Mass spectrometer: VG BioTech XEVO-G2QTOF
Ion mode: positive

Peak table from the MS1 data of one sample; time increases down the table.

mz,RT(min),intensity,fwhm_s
186.956,9.30,6.0e2,1
102.129,9.31,5.1e2,4
284.914,9.31,5.1e2,3
90.502,9.31,4.1e2,1
186.983,9.31,7.0e2,8
223.989,9.31,3.7e2,1
130.968,9.32,4.6e2,2
143.961,9.32,5.8e2,1
182.962,9.32,3.3e2,1
186.961,9.33,4.2e2,1
128.952,9.33,3.2e2,2
113.965,9.34,3.3e2,1
223.992,9.34,3.7e2,1
131.537,9.34,3.6e2,1
112.009,9.34,3.1e2,0
182.987,9.35,5.2e2,2
171.149,9.35,4.3e2,2
131.534,9.37,4.8e2,2
284.912,9.37,6.0e2,3
110.524,9.38,3.4e2,2
154.989,9.38,3.2e2,1
223.994,9.38,3.4e2,1
99.514,9.39,4.0e2,4
201.975,9.39,3.5e2,1
144.984,9.39,3.2e2,6
195.994,9.39,3.1e2,2
520.342,9.40,7.0e2,2
182.964,9.40,4.2e2,5
131.535,9.40,3.9e2,1
575.508,9.40,3.6e2,2
256.917,9.40,3.2e2,1
114.017,9.40,3.2e2,1
89.508,9.41,5.6e2,4
141.983,9.41,4.6e2,1
110.524,9.41,4.0e2,1
284.914,9.42,5.5e2,2
114.018,9.42,3.2e2,1
171.150,9.42,3.7e2,1
520.347,9.43,4.2e2,1
160.985,9.43,3.5e2,1
